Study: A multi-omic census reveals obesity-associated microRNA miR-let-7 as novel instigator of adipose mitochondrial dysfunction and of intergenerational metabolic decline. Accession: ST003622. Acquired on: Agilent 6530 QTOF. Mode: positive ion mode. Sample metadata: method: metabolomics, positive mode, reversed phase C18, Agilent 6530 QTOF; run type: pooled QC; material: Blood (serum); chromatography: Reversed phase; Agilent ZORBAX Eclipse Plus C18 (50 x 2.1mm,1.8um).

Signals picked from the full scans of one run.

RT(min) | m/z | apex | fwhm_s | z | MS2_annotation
0.86 | 140.0672 | 5.1e3 | 1 | - |
0.87 | 64.0164 | 6.3e4 | 3 | - |
0.87 | 232.9077 | 2.6e4 | 2 | - |
0.87 | 300.8956 | 2.4e4 | 2 | - |
0.87 | 510.8144 | 8.6e3 | 1 | - |
0.87 | 578.8014 | 8.3e3 | 2 | - |
0.87 | 714.7785 | 7.8e3 | 2 | - |
0.87 | 646.7896 | 7.0e3 | 1 | - |
0.87 | 346.8869 | 2.2e3 | 1 | - |
0.87 | 468.9801 | 2.0e3 | 2 | - |
0.88 | 368.8824 | 2.0e4 | 2 | - |
0.88 | 436.8698 | 1.9e4 | 2 | - |
0.88 | 504.8573 | 1.6e4 | 2 | - |
0.88 | 572.8443 | 1.4e4 | 2 | 1 |
0.88 | 640.8306 | 1.3e4 | 1 | - |
0.88 | 850.7485 | 6.2e3 | 2 | - |
0.88 | 782.7651 | 6.1e3 | 2 | - |
0.88 | 248.8809 | 4.4e3 | 2 | - |
0.88 | 316.8706 | 4.3e3 | 2 | - |
0.88 | 452.8444 | 3.3e3 | 2 | - |
0.88 | 520.8324 | 3.2e3 | 2 | - |
0.88 | 986.7263 | 3.1e3 | 2 | - |
0.88 | 272.9434 | 2.7e3 | 2 | - |
0.88 | 604.9557 | 2.3e3 | 2 | - |
0.88 | 672.9413 | 1.9e3 | 2 | - |
0.88 | 708.8182 | 1.2e4 | 2 | 1 |
0.88 | 776.8044 | 1.1e4 | 2 | - |
0.88 | 844.7921 | 8.5e3 | 2 | - |
0.88 | 912.7812 | 7.9e3 | 1 | - |
0.88 | 980.7643 | 6.3e3 | 1 | - |
0.88 | 259.0634 | 3.7e3 | 2 | - |
0.88 | 531.0097 | 2.9e3 | 2 | - |
0.88 | 588.8193 | 2.5e3 | 1 | - |
0.88 | 656.8079 | 2.3e3 | 1 | - |
0.88 | 724.7991 | 2.2e3 | 2 | - |
0.88 | 288.9213 | 2.0e3 | 1 | - |
0.88 | 340.9316 | 2.0e3 | 2 | - |
0.89 | 226.9515 | 1.7e5 | 2 | 1 |
0.89 | 90.9769 | 7.3e4 | 2 | 1 |
0.89 | 158.9637 | 5.7e4 | 2 | 1 |
0.89 | 362.9258 | 3.5e4 | 2 | - |
0.89 | 430.9131 | 3.1e4 | 2 | 1 |
0.89 | 242.9250 | 2.4e4 | 2 | - |
0.89 | 498.9004 | 2.2e4 | 2 | 1 |
0.89 | 294.9382 | 1.9e4 | 2 | - |
0.89 | 566.8871 | 1.8e4 | 2 | - |
0.89 | 634.8745 | 1.4e4 | 2 | - |
0.89 | 770.8480 | 1.1e4 | 2 | - |
0.89 | 327.0509 | 8.0e3 | 2 | - |
0.89 | 378.8994 | 6.5e3 | 2 | - |
0.89 | 106.9504 | 5.4e3 | 2 | - |
0.89 | 174.9379 | 4.6e3 | 2 | - |
0.89 | 310.9124 | 4.4e3 | 2 | - |
0.89 | 463.0243 | 3.0e3 | 1 | - |
0.89 | 718.8354 | 3.0e3 | 1 | - |
0.89 | 395.0380 | 2.4e3 | 2 | - |
0.89 | 666.9841 | 2.0e3 | 1 | - |
0.89 | 191.0765 | 1.8e4 | 3 | - |
0.89 | 420.8844 | 1.0e4 | 1 | - |
0.89 | 488.8709 | 7.4e3 | 1 | - |
0.89 | 354.8946 | 4.0e3 | 1 | - |
0.89 | 422.8828 | 3.5e3 | 1 | - |
0.90 | 216.9228 | 5.1e4 | 2 | 1 |
0.90 | 352.8967 | 1.1e4 | 1 | - |
0.90 | 410.8551 | 7.5e3 | 1 | - |
0.90 | 284.9090 | 6.0e3 | 1 | - |
0.90 | 478.8424 | 5.2e3 | 1 | - |
0.90 | 412.8541 | 4.3e3 | 1 | - |
0.90 | 274.8792 | 4.1e3 | 3 | - |
0.90 | 344.8660 | 3.6e3 | 1 | - |
0.90 | 234.8945 | 3.1e3 | 1 | - |
0.90 | 536.8023 | 2.6e3 | 2 | - |
0.90 | 200.0414 | 2.1e3 | 4 | - |
0.90 | 286.9068 | 2.1e3 | 1 | - |
0.90 | 206.8941 | 1.2e4 | 3 | - |
0.90 | 342.8683 | 5.4e3 | 1 | - |
0.90 | 402.8236 | 4.1e3 | 2 | - |
0.90 | 400.8262 | 4.0e3 | 2 | - |
0.90 | 148.9350 | 3.5e3 | 3 | - |
0.90 | 276.8790 | 3.2e3 | 2 | - |
0.90 | 468.8132 | 3.0e3 | 2 | - |
0.90 | 334.8370 | 2.9e3 | 3 | - |
0.90 | 526.7742 | 2.2e3 | 1 | - |
0.91 | 80.9484 | 2.1e4 | 12 | - |
0.91 | 82.9452 | 7.9e3 | 12 | - |
0.91 | 208.8912 | 7.7e3 | 3 | - |
0.91 | 219.0825 | 7.3e3 | 2 | - |
0.91 | 211.1419 | 5.9e3 | 2 | - |
0.91 | 264.8520 | 4.3e3 | 3 | - |
0.91 | 266.8502 | 3.8e3 | 3 | - |
0.91 | 392.7948 | 3.0e3 | 3 | - |
0.91 | 332.8400 | 2.9e3 | 2 | - |
0.91 | 324.8086 | 2.7e3 | 3 | - |
0.91 | 450.7546 | 2.7e3 | 2 | - |
0.91 | 460.7833 | 2.7e3 | 2 | - |
0.91 | 518.7417 | 2.0e3 | 3 | - |
0.91 | 458.7846 | 2.0e3 | 3 | - |
0.91 | 586.7303 | 2.0e3 | 2 | - |
0.91 | 382.7673 | 2.5e3 | 3 | - |
0.91 | 152.0679 | 2.5e3 | 2 | - |
0.91 | 508.7139 | 2.0e3 | 2 | - |
0.92 | 189.1592 | 3.4e3 | 2 | - |
0.92 | 322.8113 | 2.1e3 | 3 | - |
0.93 | 348.0802 | 4.5e3 | 2 | - |
0.93 | 390.7977 | 2.4e3 | 3 | - |
0.93 | 280.0921 | 2.9e4 | 2 | 1 |
0.93 | 296.0659 | 1.4e4 | 2 | 1 |
0.93 | 197.1010 | 7.3e3 | 3 | - |
0.94 | 113.0206 | 5.3e3 | 2 | - |
0.94 | 112.8957 | 2.0e3 | 5 | - |
0.94 | 128.0683 | 2.5e4 | 2 | 1 |
0.94 | 225.0344 | 7.3e3 | 1 | - |
0.94 | 271.0423 | 2.6e3 | 2 | - |
0.95 | 191.0409 | 7.4e3 | 3 | - |
0.95 | 96.9219 | 6.5e3 | 14 | - |
0.95 | 138.9063 | 4.2e3 | 14 | - |
0.95 | 98.9196 | 3.1e3 | 14 | - |
0.95 | 104.1074 | 3.2e5 | 2 | 1 | Choline, C5H14NO [M]+
0.95 | 106.0865 | 7.8e4 | 2 | 1 |
0.95 | 147.0767 | 6.3e4 | 2 | - |
0.95 | 219.0268 | 4.4e4 | 5 | 1 |
0.95 | 169.0584 | 2.7e4 | 2 | - |
0.95 | 175.1191 | 2.7e4 | 2 | - |
0.95 | 130.0505 | 1.7e4 | 2 | - |
0.95 | 261.0124 | 9.9e3 | 7 | - |
0.95 | 148.0036 | 6.5e3 | 9 | - |
0.95 | 196.8648 | 6.0e3 | 9 | - |
0.95 | 198.8623 | 5.9e3 | 9 | - |
0.95 | 169.9859 | 5.8e3 | 9 | - |
0.95 | 254.8241 | 4.8e3 | 9 | - |
0.95 | 256.8214 | 4.8e3 | 9 | - |
0.95 | 376.9285 | 4.6e3 | 9 | - |
0.95 | 494.8429 | 4.6e3 | 9 | - |
0.95 | 372.7387 | 3.4e3 | 9 | - |
0.95 | 314.7789 | 3.1e3 | 10 | - |
0.95 | 432.6931 | 3.0e3 | 4 | - |
0.95 | 140.9036 | 2.9e3 | 14 | - |
0.95 | 430.6961 | 2.9e3 | 7 | - |
0.95 | 164.0293 | 2.5e3 | 5 | - |
0.95 | 151.0475 | 2.2e3 | 3 | - |
0.95 | 88.0760 | 2.2e3 | 2 | - |
0.96 | 203.0532 | 3.6e5 | 4 | 1 |
0.96 | 383.1162 | 1.0e5 | 4 | 1 |
0.96 | 120.0659 | 1.4e4 | 4 | - |
0.96 | 318.9696 | 9.6e3 | 9 | - |
0.96 | 221.1853 | 6.3e3 | 4 | - |
0.96 | 145.0494 | 5.6e3 | 4 | - |
0.96 | 177.1335 | 3.8e3 | 4 | - |
0.96 | 263.0093 | 3.3e3 | 7 | - |
0.96 | 496.8404 | 3.1e3 | 9 | - |
0.96 | 85.0294 | 3.0e3 | 2 | - |
0.96 | 309.1309 | 2.9e3 | 1 | - |
0.96 | 214.0570 | 2.5e3 | 2 | - |
0.96 | 102.0557 | 2.4e3 | 4 | - |
0.96 | 374.7329 | 2.3e3 | 9 | - |
0.96 | 163.0597 | 2.3e3 | 1 | - |
0.96 | 97.0286 | 2.3e3 | 4 | - |
0.96 | 200.8603 | 2.0e3 | 9 | - |
0.96 | 198.0857 | 9.7e3 | 4 | 1 |
0.96 | 320.9667 | 7.2e3 | 9 | - |
0.96 | 320.1322 | 5.7e3 | 1 | - |
0.96 | 378.9268 | 5.0e3 | 9 | - |
0.96 | 245.0753 | 4.4e3 | 4 | - |
0.96 | 292.1982 | 3.7e3 | 6 | - |
0.96 | 127.0390 | 3.3e3 | 4 | - |
0.96 | 126.0226 | 2.9e3 | 6 | - |
0.96 | 258.8180 | 2.6e3 | 7 | - |
0.96 | 374.7368 | 2.3e3 | 8 | - |
0.96 | 159.0768 | 2.3e3 | 2 | - |
0.97 | 140.0681 | 7.2e4 | 6 | 1 |
0.97 | 156.0422 | 1.3e4 | 6 | - |
0.97 | 137.0702 | 2.5e3 | 6 | - |
0.97 | 162.1125 | 2.2e5 | 8 | 1 | C7H16NO3+
0.97 | 61.0404 | 1.4e5 | 5 | - |
0.97 | 184.0935 | 1.7e4 | 6 | 1 |
0.97 | 257.1469 | 1.2e4 | 10 | - |
0.97 | 223.0921 | 1.0e4 | 6 | - |
0.97 | 279.1914 | 7.7e3 | 5 | - |
0.97 | 200.0680 | 2.6e3 | 4 | - |
0.97 | 258.8214 | 2.4e3 | 9 | - |
1.01 | 132.0770 | 3.3e5 | 7 | - | C4H10N3O2+
1.01 | 116.0710 | 1.7e5 | 7 | - | C5H10NO2+
1.01 | 154.0584 | 3.0e4 | 7 | - |
1.01 | 136.0482 | 9.4e3 | 5 | - |
1.01 | 70.0655 | 8.7e3 | 7 | - |
1.01 | 281.1701 | 6.7e3 | 7 | - |
1.01 | 104.0699 | 4.9e3 | 8 | - |
1.01 | 427.0956 | 4.8e3 | 12 | - |
1.01 | 83.0218 | 3.2e3 | 9 | - |
1.01 | 90.0556 | 3.1e3 | 9 | - |
1.01 | 115.0374 | 3.0e3 | 9 | - |
1.01 | 449.0764 | 2.6e3 | 8 | - |
1.05 | 164.9235 | 5.6e3 | 17 | - |
1.05 | 222.8812 | 2.2e3 | 9 | - |
1.09 | 64.0164 | 3.4e4 | 26 | - |
1.09 | 90.9766 | 2.4e3 | 19 | - |
1.13 | 142.9422 | 4.1e3 | 24 | - |
1.17 | 132.9870 | 1.4e4 | 9 | - |
1.17 | 192.0326 | 3.0e3 | 12 | - |
1.21 | 118.0866 | 1.6e6 | 7 | 1 |
1.21 | 130.0858 | 3.3e4 | 7 | - | C6H12NO2+
1.25 | 134.0807 | 4.3e4 | 12 | - |
1.25 | 302.1222 | 6.3e3 | 9 | - |
1.25 | 90.0556 | 3.8e3 | 12 | - |
1.25 | 177.0258 | 2.7e3 | 9 | - |
1.29 | 280.1386 | 2.3e4 | 9 | - |
1.29 | 112.0503 | 1.7e4 | 14 | - |
1.29 | 139.0499 | 7.9e3 | 7 | - |
1.29 | 76.0395 | 3.1e3 | 7 | - |
1.33 | 145.0498 | 7.5e3 | 14 | - |
1.33 | 170.0381 | 7.1e3 | 12 | - |
1.33 | 85.0287 | 5.7e3 | 7 | - |
1.33 | 294.0159 | 3.3e3 | 9 | - |
1.37 | 159.0273 | 3.7e4 | 7 | - |
1.37 | 123.0564 | 3.3e4 | 12 | - |
1.37 | 135.0039 | 2.0e4 | 14 | - |
1.37 | 113.0209 | 1.2e4 | 12 | - |
1.37 | 102.0550 | 7.5e3 | 9 | - |
1.37 | 147.1084 | 4.9e3 | 21 | - |
1.37 | 126.0191 | 2.8e3 | 27 | - |
1.37 | 106.0493 | 2.2e3 | 12 | - |
1.41 | 215.0168 | 4.5e5 | 7 | - |
1.41 | 236.9978 | 2.8e4 | 7 | - |
1.41 | 184.0581 | 1.7e4 | 9 | - |
1.41 | 144.0656 | 6.0e3 | 7 | - |
1.49 | 262.1278 | 1.5e4 | 14 | - |
1.49 | 202.1180 | 8.7e3 | 9 | - |
1.53 | 130.0497 | 2.0e5 | 9 | 1 |
1.53 | 84.0446 | 7.3e3 | 12 | - |
1.53 | 144.0618 | 2.3e3 | 18 | - |
1.56 | 156.0679 | 2.8e3 | 13 | - |
1.56 | 174.0347 | 2.4e3 | 32 | - |
1.60 | 267.0590 | 9.3e3 | 8 | - |
1.60 | 140.0681 | 7.6e3 | 11 | - |
1.60 | 202.0288 | 2.4e3 | 25 | - |
1.63 | 248.1492 | 8.9e4 | 8 | 1 |
1.63 | 131.9296 | 2.4e3 | 46 | - |
1.67 | 339.1548 | 1.8e5 | 7 | - |
1.71 | 182.0813 | 9.6e5 | 9 | - | Tyrosine, C9H11NO3 [M+H]+
1.71 | 125.9858 | 5.1e3 | 23 | - |
1.74 | 353.1355 | 2.1e3 | 16 | - |
1.78 | 194.1177 | 2.4e3 | 23 | - |
1.82 | 132.1020 | 1.9e6 | 9 | - | C6H14NO2+
1.82 | 86.0970 | 3.9e5 | 9 | - |
1.82 | 213.9798 | 2.2e4 | 7 | - |
1.82 | 162.9973 | 1.3e4 | 7 | - |
1.82 | 198.0055 | 3.2e3 | 9 | - |
1.86 | 339.1550 | 1.3e5 | 7 | 1 |
1.86 | 147.0764 | 6.1e3 | 9 | - |
1.86 | 169.0568 | 4.8e3 | 17 | - |
1.86 | 113.9645 | 3.4e3 | 14 | - |
1.90 | 269.1066 | 6.1e4 | 12 | - |
1.90 | 136.0616 | 4.2e4 | 11 | - |
1.90 | 149.0186 | 1.2e4 | 9 | - |
1.90 | 87.0444 | 1.2e4 | 7 | - |
1.90 | 127.0370 | 6.4e3 | 9 | - |
1.90 | 290.0852 | 6.1e3 | 7 | - |
1.90 | 61.0080 | 5.3e3 | 9 | - |
1.90 | 172.9569 | 3.9e3 | 97 | - |
2.00 | 132.1022 | 2.9e6 | 5 | 1 |
2.00 | 86.0972 | 5.4e5 | 5 | 1 |
2.00 | 176.0647 | 5.8e3 | 5 | - |
2.00 | 232.0273 | 3.5e3 | 6 | - |
2.01 | 113.0337 | 3.8e3 | 6 | - |
2.01 | 251.0637 | 3.2e3 | 3 | - |
2.01 | 117.0543 | 2.3e3 | 6 | - |
2.02 | 193.0968 | 4.2e3 | 4 | - |
2.03 | 428.0784 | 3.5e3 | 3 | - |
2.04 | 314.1317 | 2.6e3 | 4 | - |
2.04 | 276.1436 | 8.9e3 | 13 | 1 |
2.04 | 316.1358 | 5.3e3 | 4 | - |
2.05 | 294.1547 | 3.7e4 | 7 | 1 |
2.05 | 136.0541 | 3.5e3 | 4 | - |
2.05 | 223.0691 | 3.0e3 | 3 | - |
2.05 | 131.9297 | 2.1e3 | 46 | - |
2.08 | 186.0757 | 2.2e3 | 8 | - |
2.08 | 98.9851 | 2.1e3 | 5 | - |
2.08 | 297.0705 | 3.6e4 | 4 | - |
2.08 | 275.0892 | 3.3e4 | 4 | - |
2.08 | 319.0527 | 1.8e4 | 4 | - |
2.08 | 252.1442 | 7.4e3 | 4 | - |
2.08 | 199.9980 | 3.8e3 | 6 | - |
2.08 | 329.0085 | 3.1e3 | 4 | - |
2.08 | 149.0186 | 3.0e3 | 15 | - |
2.08 | 87.0442 | 2.5e3 | 4 | - |
2.08 | 241.0257 | 2.4e3 | 11 | 1 |
2.13 | 284.0990 | 2.6e4 | 6 | - |
2.13 | 152.0561 | 1.0e4 | 6 | - |
2.13 | 153.0649 | 1.0e4 | 13 | - |
2.13 | 306.0807 | 4.9e3 | 6 | - |
2.15 | 137.0455 | 9.5e4 | 8 | 1 |
2.15 | 291.0699 | 4.5e4 | 8 | - |
2.15 | 307.0452 | 1.0e4 | 6 | - |
2.15 | 159.0227 | 3.1e3 | 8 | - |
2.19 | 234.1341 | 2.3e3 | 6 | - |
2.23 | 216.0449 | 2.3e3 | 10 | - |
2.25 | 218.1385 | 1.7e5 | 4 | 1 |
2.25 | 222.0797 | 6.1e3 | 4 | - |
2.29 | 694.1365 | 2.2e3 | 6 | - |
2.31 | 229.1542 | 1.1e4 | 4 | - |
2.31 | 130.0080 | 4.4e3 | 124 | - |
2.31 | 135.1011 | 2.7e3 | 4 | - |
2.33 | 348.1763 | 1.1e5 | 4 | 1 |
2.33 | 370.1587 | 4.8e3 | 4 | - |
2.33 | 243.1332 | 3.5e3 | 4 | - |
2.33 | 464.0809 | 3.1e3 | 6 | - |
2.35 | 221.0914 | 4.9e3 | 4 | - |
2.37 | 274.1266 | 3.3e3 | 3 | - |
2.38 | 188.0501 | 3.1e3 | 6 | - |
2.39 | 149.0180 | 3.9e3 | 4 | - |
2.39 | 136.0501 | 4.3e3 | 26 | - |
2.39 | 216.0443 | 3.4e3 | 4 | - |
2.39 | 233.0598 | 3.1e3 | 2 | - |
2.40 | 203.0553 | 2.2e3 | 3 | - |
2.40 | 154.9684 | 2.0e3 | 25 | - |
2.43 | 189.1029 | 1.0e4 | 3 | 1 |
2.48 | 294.0169 | 1.4e4 | 3 | - |
2.48 | 259.1258 | 3.8e3 | 3 | - |
2.49 | 106.0861 | 8.8e3 | 31 | - |
2.49 | 315.9986 | 4.5e3 | 3 | - |
2.51 | 268.1752 | 1.1e4 | 3 | 1 |
2.51 | 469.1052 | 2.0e3 | 3 | - |
2.52 | 187.0575 | 3.0e4 | 4 | - |
2.52 | 258.0950 | 5.2e3 | 4 | - |
2.52 | 144.0637 | 4.3e3 | 9 | - |
2.52 | 103.0390 | 3.5e3 | 8 | - |
2.54 | 173.0784 | 1.7e5 | 6 | 1 |
2.54 | 151.0960 | 8.4e4 | 6 | 1 |
2.54 | 168.1226 | 2.7e4 | 6 | 1 |
2.54 | 165.0755 | 1.5e4 | 7 | 1 |
2.54 | 182.1017 | 1.3e4 | 7 | - |
2.54 | 189.0512 | 8.3e3 | 6 | - |
2.54 | 89.0603 | 7.8e3 | 6 | - |
2.54 | 102.0133 | 5.8e3 | 104 | - |
2.54 | 167.0124 | 2.3e3 | 124 | - |
2.64 | 154.9671 | 1.9e3 | 11 | - |
2.66 | 116.9761 | 2.2e3 | 101 | - |
2.67 | 110.0100 | 2.2e3 | 54 | - |
2.67 | 125.9861 | 6.9e3 | 126 | - |
2.69 | 43.0549 | 7.3e3 | 6 | - |
2.69 | 61.0654 | 2.8e3 | 6 | - |
2.72 | 160.0756 | 2.4e5 | 6 | 1 | C10H10NO+
2.72 | 177.1021 | 2.2e5 | 6 | 1 |
2.72 | 353.1964 | 1.6e4 | 6 | 1 |
2.72 | 84.0811 | 6.0e3 | 6 | - |
2.72 | 42.0345 | 4.9e3 | 6 | - |
2.72 | 290.1614 | 3.9e3 | 8 | 1 |
2.72 | 98.9836 | 3.2e3 | 88 | - |
2.72 | 327.1903 | 2.1e3 | 6 | - |
2.74 | 415.1178 | 1.0e4 | 8 | 1 |
2.77 | 114.0660 | 7.6e3 | 143 | - |
2.77 | 81.5211 | 5.2e3 | 85 | - |
2.88 | 158.9623 | 8.7e3 | 117 | - |
2.91 | 339.1547 | 9.2e3 | 16 | - |
2.92 | 115.0403 | 3.2e3 | 4 | - |
2.92 | 227.9960 | 3.2e3 | 5 | 1 |
2.92 | 201.0730 | 4.9e3 | 4 | 1 |
2.95 | 122.0931 | 9.4e3 | 6 | 1 |
2.98 | 184.9851 | 2.0e3 | 24 | - |
3.00 | 136.0512 | 3.2e3 | 16 | - |
3.00 | 279.1329 | 2.0e3 | 6 | - |
3.01 | 307.0659 | 2.7e3 | 4 | - |
3.02 | 285.0827 | 1.2e4 | 4 | 1 |
3.02 | 153.0399 | 7.1e3 | 4 | 1 |
3.07 | 172.9573 | 1.9e3 | 25 | - |
3.11 | 179.9902 | 4.8e3 | 66 | - |
3.13 | 189.1016 | 1.1e4 | 4 | 1 |
3.15 | 141.9583 | 2.2e4 | 120 | - |
3.15 | 97.9688 | 4.5e3 | 84 | - |
3.15 | 154.9680 | 2.4e3 | 30 | - |
3.16 | 143.0347 | 1.9e4 | 124 | - |
3.19 | 121.0509 | 2.2e5 | 209 | - |
3.19 | 263.0762 | 3.0e3 | 59 | - |
3.20 | 182.9846 | 1.2e4 | 120 | - |
3.20 | 694.1396 | 3.6e3 | 2 | 1 |
3.21 | 922.0098 | 1.3e5 | 124 | 1 |
3.21 | 959.9650 | 2.5e3 | 43 | 1 |
3.27 | 110.0116 | 1.9e3 | 6 | - |
3.29 | 247.1284 | 2.5e4 | 4 | 1 |
3.29 | 655.1670 | 2.8e3 | 4 | 1 |
3.29 | 145.0516 | 2.0e3 | 3 | - |
3.30 | 144.0643 | 6.9e3 | 3 | - |
3.30 | 156.0442 | 2.4e3 | 21 | - |
3.31 | 943.9906 | 4.9e3 | 207 | - |
3.34 | 245.1491 | 2.2e3 | 10 | - |
3.34 | 192.0644 | 2.2e3 | 4 | - |
3.35 | 320.0965 | 4.4e3 | 3 | - |
3.35 | 90.5078 | 2.9e3 | 41 | - |
3.35 | 192.0663 | 2.1e3 | 6 | - |
3.36 | 209.0918 | 1.4e4 | 3 | - | Kynurenine, C10H12N2O3 [M+H]+
3.36 | 336.0701 | 2.4e3 | 3 | - |
3.38 | 136.0545 | 2.7e3 | 8 | - |
3.39 | 156.0428 | 2.2e3 | 15 | - |
3.39 | 279.1005 | 1.5e4 | 4 | 1 | C10H19N2O5S+
3.39 | 367.1501 | 3.4e3 | 4 | - |
3.39 | 145.0463 | 2.0e3 | 55 | - |
3.42 | 194.1174 | 3.3e3 | 9 | - |
3.44 | 233.0992 | 7.5e3 | 5 | 1 |
3.44 | 224.1269 | 1.9e3 | 24 | - |
3.45 | 158.0027 | 1.3e4 | 168 | - |
